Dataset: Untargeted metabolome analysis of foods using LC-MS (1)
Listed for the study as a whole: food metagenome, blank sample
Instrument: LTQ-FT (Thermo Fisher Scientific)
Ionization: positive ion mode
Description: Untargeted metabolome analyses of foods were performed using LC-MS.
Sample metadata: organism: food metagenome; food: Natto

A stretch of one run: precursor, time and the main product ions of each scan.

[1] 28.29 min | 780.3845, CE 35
ProductMz | Abund
--- | ---
225.108 | 23
243.131 | 34
332.249 | 38
350.298 | 23
419.331 | 67
437.245 | 999
536.329 | 35
675.403 | 73
744.440 | 114
761.794 | 57
762.435 | 333

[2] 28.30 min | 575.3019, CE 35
ProductMz | Abund
--- | ---
234.160 | 55
313.256 | 80
331.244 | 210
342.212 | 80
349.119 | 291
425.156 | 68
443.225 | 773
460.383 | 56
539.276 | 61
540.258 | 40
556.590 | 191
557.366 | 999
558.351 | 151
566.822 | 45

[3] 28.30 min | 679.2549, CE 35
ProductMz | Abund
--- | ---
247.173 | 192
348.183 | 176
397.172 | 118
415.146 | 505
432.300 | 94
433.262 | 921
463.171 | 125
512.211 | 148
514.310 | 78
530.231 | 128
564.418 | 276
643.415 | 220
660.659 | 203
661.351 | 999

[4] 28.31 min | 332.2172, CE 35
ProductMz | Abund
--- | ---
185.000 | 40
186.019 | 85
213.021 | 299
214.099 | 963
233.268 | 31
315.172 | 999
316.205 | 39
324.184 | 301
324.917 | 51

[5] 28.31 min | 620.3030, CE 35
ProductMz | Abund
--- | ---
217.148 | 75
245.054 | 204
357.265 | 59
360.224 | 57
377.318 | 999
443.426 | 64
471.391 | 50
488.327 | 142
505.310 | 195
506.363 | 43
585.368 | 80
601.447 | 69
602.344 | 237
603.323 | 615

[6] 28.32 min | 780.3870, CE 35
ProductMz | Abund
--- | ---
225.076 | 20
243.104 | 46
332.326 | 38
419.329 | 58
437.352 | 999
536.360 | 24
554.424 | 22
657.551 | 25
675.408 | 110
744.455 | 74
761.558 | 39
762.472 | 331

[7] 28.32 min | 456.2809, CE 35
ProductMz | Abund
--- | ---
227.057 | 40
244.122 | 999
337.828 | 23
341.154 | 89
346.872 | 75
382.694 | 25
406.030 | 26
432.035 | 28
437.310 | 80
438.167 | 100
439.269 | 33
445.721 | 34
446.961 | 163
447.947 | 24

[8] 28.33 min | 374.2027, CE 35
ProductMz | Abund
--- | ---
226.089 | 30
227.165 | 50
241.063 | 21
243.133 | 89
255.156 | 74
269.160 | 23
339.092 | 41
340.087 | 84
352.983 | 22
356.342 | 999
357.214 | 583
365.322 | 36
366.311 | 90

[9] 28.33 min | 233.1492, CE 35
ProductMz | Abund
--- | ---
73.958 | 63
131.972 | 130
187.111 | 510
215.049 | 999

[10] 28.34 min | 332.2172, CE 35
ProductMz | Abund
--- | ---
186.227 | 90
200.864 | 22
202.122 | 34
212.990 | 416
214.046 | 999
244.109 | 26
250.244 | 26
267.966 | 31
287.105 | 73
297.762 | 28
315.181 | 863
324.054 | 296
324.870 | 49
326.860 | 117

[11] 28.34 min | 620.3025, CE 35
ProductMz | Abund
--- | ---
217.098 | 80
245.120 | 178
360.232 | 88
377.210 | 999
443.379 | 96
471.392 | 64
487.655 | 43
488.460 | 165
505.382 | 230
585.291 | 111
601.340 | 58
602.363 | 202
603.436 | 692
611.226 | 64

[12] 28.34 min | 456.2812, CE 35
ProductMz | Abund
--- | ---
227.116 | 23
244.076 | 999
437.362 | 42
438.307 | 34
447.405 | 27

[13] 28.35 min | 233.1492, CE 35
ProductMz | Abund
--- | ---
131.997 | 81
132.960 | 84
187.081 | 62
188.162 | 414
216.071 | 999

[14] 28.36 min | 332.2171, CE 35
ProductMz | Abund
--- | ---
185.051 | 76
213.031 | 999
314.185 | 671

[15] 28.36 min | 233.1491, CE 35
ProductMz | Abund
--- | ---
73.898 | 43
131.976 | 154
187.084 | 484
215.028 | 999

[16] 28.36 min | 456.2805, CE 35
ProductMz | Abund
--- | ---
146.983 | 29
227.176 | 20
230.170 | 24
244.086 | 999
447.008 | 23

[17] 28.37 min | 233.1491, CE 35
ProductMz | Abund
--- | ---
73.923 | 23
75.029 | 21
132.020 | 74
133.065 | 105
187.048 | 65
188.066 | 460
216.101 | 999

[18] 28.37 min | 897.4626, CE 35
ProductMz | Abund
--- | ---
685.403 | 999
879.428 | 45

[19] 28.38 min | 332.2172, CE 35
ProductMz | Abund
--- | ---
185.065 | 77
213.018 | 999
314.211 | 642

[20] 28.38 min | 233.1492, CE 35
ProductMz | Abund
--- | ---
73.974 | 56
131.996 | 131
187.091 | 497
215.043 | 999

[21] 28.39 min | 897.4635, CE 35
ProductMz | Abund
--- | ---
685.405 | 999
751.473 | 21

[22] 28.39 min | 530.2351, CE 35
ProductMz | Abund
--- | ---
213.060 | 40
230.149 | 999
244.094 | 44
301.121 | 70
331.144 | 83
344.186 | 29
382.400 | 30
383.313 | 31
400.302 | 46
511.288 | 132
512.471 | 243
513.406 | 189
521.065 | 99
521.776 | 53

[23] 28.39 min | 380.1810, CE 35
ProductMz | Abund
--- | ---
217.131 | 212
233.087 | 161
247.095 | 51
261.149 | 653
273.167 | 22
293.188 | 126
322.775 | 56
362.165 | 999
363.126 | 49
371.180 | 229
371.903 | 40

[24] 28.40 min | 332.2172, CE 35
ProductMz | Abund
--- | ---
185.102 | 71
213.047 | 999
314.200 | 644

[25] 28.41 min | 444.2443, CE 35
ProductMz | Abund
--- | ---
203.074 | 478
214.143 | 92
242.104 | 325
245.192 | 48
260.170 | 31
328.357 | 27
330.261 | 89
386.778 | 82
426.231 | 999
427.275 | 435
431.655 | 49
432.963 | 27
434.481 | 84
435.415 | 95

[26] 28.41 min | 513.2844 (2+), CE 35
ProductMz | Abund
--- | ---
213.051 | 25
301.294 | 37
407.315 | 999
796.492 | 54
813.493 | 163

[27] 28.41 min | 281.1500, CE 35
ProductMz | Abund
--- | ---
119.908 | 24
135.981 | 999
181.989 | 975
235.086 | 396
236.114 | 76
263.066 | 236
264.027 | 940

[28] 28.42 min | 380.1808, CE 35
ProductMz | Abund
--- | ---
198.860 | 22
217.102 | 213
233.159 | 185
246.961 | 37
261.129 | 694
293.233 | 125
322.855 | 51
323.976 | 23
362.191 | 999
363.201 | 57
371.125 | 293
371.887 | 80

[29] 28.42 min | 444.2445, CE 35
ProductMz | Abund
--- | ---
197.050 | 34
203.105 | 593
214.145 | 75
224.170 | 43
242.150 | 329
245.072 | 31
330.276 | 67
331.295 | 32
409.248 | 43
426.290 | 999
427.273 | 628
431.787 | 38
434.444 | 86
435.472 | 100

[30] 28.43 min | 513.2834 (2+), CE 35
ProductMz | Abund
--- | ---
212.965 | 23
301.243 | 33
407.342 | 999
796.503 | 72
813.521 | 176

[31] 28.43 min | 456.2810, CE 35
ProductMz | Abund
--- | ---
227.074 | 25
244.094 | 999
245.227 | 96

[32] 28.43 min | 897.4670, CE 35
ProductMz | Abund
--- | ---
685.399 | 999
751.462 | 28

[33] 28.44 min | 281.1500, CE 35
ProductMz | Abund
--- | ---
119.079 | 23
136.038 | 999
181.973 | 784
235.134 | 424
236.103 | 82
252.960 | 22
263.026 | 274
264.143 | 861
265.169 | 20
271.890 | 124

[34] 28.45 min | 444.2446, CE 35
ProductMz | Abund
--- | ---
197.183 | 46
203.136 | 565
214.160 | 70
224.121 | 53
225.023 | 21
242.109 | 337
245.214 | 34
328.316 | 26
330.252 | 79
409.371 | 35
426.289 | 999
427.276 | 571
434.356 | 98
435.398 | 152

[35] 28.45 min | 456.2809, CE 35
ProductMz | Abund
--- | ---
244.112 | 999
245.125 | 101

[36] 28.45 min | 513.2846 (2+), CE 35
ProductMz | Abund
--- | ---
301.183 | 35
407.342 | 999
495.300 | 22
504.787 | 32
796.444 | 69
813.528 | 172

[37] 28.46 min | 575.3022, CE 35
ProductMz | Abund
--- | ---
217.093 | 80
234.096 | 48
313.148 | 49
331.142 | 186
342.214 | 96
349.172 | 319
425.212 | 82
443.232 | 793
444.311 | 188
539.336 | 48
540.345 | 53
557.340 | 999
558.283 | 514
559.255 | 56

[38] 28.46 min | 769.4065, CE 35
ProductMz | Abund
--- | ---
555.338 | 32
557.348 | 999
751.453 | 40
752.534 | 25

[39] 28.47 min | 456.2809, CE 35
ProductMz | Abund
--- | ---
244.122 | 999
245.143 | 109

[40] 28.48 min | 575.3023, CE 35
ProductMz | Abund
--- | ---
217.128 | 80
227.042 | 45
234.149 | 71
313.172 | 49
331.163 | 217
342.207 | 78
349.163 | 352
425.210 | 77
443.249 | 959
444.193 | 193
540.262 | 46
557.319 | 999
558.264 | 482
559.328 | 57

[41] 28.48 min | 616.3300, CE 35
ProductMz | Abund
--- | ---
242.094 | 348
257.150 | 341
258.183 | 304
275.130 | 492
324.077 | 208
358.209 | 802
388.314 | 667
450.140 | 289
451.323 | 199
452.199 | 620
470.227 | 999
597.505 | 708
598.346 | 987
599.400 | 293

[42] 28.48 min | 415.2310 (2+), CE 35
ProductMz | Abund
--- | ---
247.018 | 277
292.267 | 577
300.076 | 113
357.731 | 101
371.411 | 130
397.162 | 588
399.623 | 136
405.868 | 999
409.059 | 210
435.492 | 150
472.491 | 229
583.560 | 849
598.468 | 128
600.430 | 172

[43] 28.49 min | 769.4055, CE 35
ProductMz | Abund
--- | ---
555.345 | 65
557.360 | 999
664.356 | 23
751.315 | 86
752.472 | 34

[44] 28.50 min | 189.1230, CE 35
ProductMz | Abund
--- | ---
132.013 | 196
143.043 | 982
170.948 | 999

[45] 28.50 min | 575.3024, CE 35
ProductMz | Abund
--- | ---
217.056 | 89
234.144 | 70
313.144 | 62
331.157 | 227
342.194 | 101
349.149 | 321
415.317 | 47
425.149 | 64
443.270 | 988
444.260 | 182
540.347 | 53
557.362 | 999
558.294 | 482
559.208 | 47

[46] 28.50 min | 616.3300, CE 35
ProductMz | Abund
--- | ---
242.129 | 218
257.131 | 213
258.087 | 239
275.080 | 524
323.990 | 139
358.213 | 581
388.242 | 617
450.128 | 212
452.196 | 443
470.164 | 710
597.303 | 421
598.304 | 999
599.362 | 315
606.716 | 122

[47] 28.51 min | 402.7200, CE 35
ProductMz | Abund
--- | ---
187.033 | 83
219.166 | 519
228.128 | 38
244.188 | 40
247.038 | 999
270.064 | 38
313.197 | 88
344.134 | 47
345.299 | 83
362.075 | 59
384.263 | 182
385.341 | 120
389.953 | 68
393.322 | 454

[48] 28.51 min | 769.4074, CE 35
ProductMz | Abund
--- | ---
557.360 | 999
664.392 | 25
751.371 | 34

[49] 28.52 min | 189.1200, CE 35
ProductMz | Abund
--- | ---
132.064 | 170
142.983 | 999
170.906 | 953

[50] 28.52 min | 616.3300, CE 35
ProductMz | Abund
--- | ---
242.089 | 210
257.160 | 279
258.179 | 252
275.110 | 536
358.267 | 724
359.234 | 209
388.245 | 685
450.136 | 279
452.236 | 561
470.228 | 621
597.310 | 608
598.337 | 999
599.421 | 278
606.604 | 194

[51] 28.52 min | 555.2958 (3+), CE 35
ProductMz | Abund
--- | ---
400.238 | 62
505.104 | 55
528.368 | 103
543.964 | 39
545.707 | 37
569.152 | 38
653.973 | 85
656.506 | 70
662.547 | 463
711.134 | 268
717.867 | 166
718.589 | 45
726.666 | 999
783.023 | 42

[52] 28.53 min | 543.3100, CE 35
ProductMz | Abund
--- | ---
230.091 | 567
244.161 | 999
331.206 | 406
343.253 | 202
358.142 | 791
396.219 | 192
428.463 | 57
468.214 | 90
483.956 | 63
524.755 | 133
525.434 | 454
526.316 | 167
533.906 | 103
534.617 | 110

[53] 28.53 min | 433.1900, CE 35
ProductMz | Abund
--- | ---
247.073 | 190
301.338 | 105
302.055 | 152
311.843 | 138
368.200 | 149
369.103 | 338
375.330 | 99
376.149 | 157
384.404 | 138
397.249 | 520
414.258 | 478
415.273 | 999
423.790 | 683
424.433 | 297

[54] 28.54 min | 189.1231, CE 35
ProductMz | Abund
--- | ---
131.994 | 200
143.071 | 999
170.954 | 960

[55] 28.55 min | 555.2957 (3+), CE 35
ProductMz | Abund
--- | ---
400.313 | 76
504.955 | 44
528.414 | 88
543.784 | 35
654.025 | 100
656.497 | 80
662.558 | 495
711.166 | 305
718.062 | 262
726.619 | 999
783.063 | 46
783.673 | 45
880.624 | 41
1008.535 | 36

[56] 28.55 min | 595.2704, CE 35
ProductMz | Abund
--- | ---
204.066 | 286
293.184 | 126
303.129 | 488
374.073 | 238
392.137 | 496
431.247 | 186
449.130 | 361
502.328 | 87
559.322 | 261
576.290 | 218
577.307 | 999
578.439 | 138
585.660 | 131
586.661 | 90

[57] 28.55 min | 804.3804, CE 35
ProductMz | Abund
--- | ---
244.199 | 70
315.221 | 95
433.196 | 82
443.349 | 117
462.280 | 135
516.261 | 69
533.292 | 87
543.323 | 163
544.339 | 121
558.277 | 280
561.334 | 999
785.558 | 102
786.484 | 180
787.429 | 87

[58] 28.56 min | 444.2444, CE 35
ProductMz | Abund
--- | ---
197.108 | 30
203.154 | 717
204.174 | 77
214.137 | 95
224.001 | 50
225.095 | 29
242.035 | 450
242.983 | 61
245.216 | 58
426.284 | 978
427.222 | 999
428.237 | 210
435.523 | 82
436.382 | 33

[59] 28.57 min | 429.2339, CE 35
ProductMz | Abund
--- | ---
245.064 | 999
328.267 | 21
419.793 | 41

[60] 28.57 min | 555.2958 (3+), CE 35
ProductMz | Abund
--- | ---
400.333 | 73
504.943 | 53
528.367 | 85
633.160 | 41
653.746 | 61
656.429 | 76
662.616 | 539
710.982 | 177
711.598 | 86
717.956 | 204
726.635 | 999
782.932 | 36
783.538 | 38
880.575 | 38
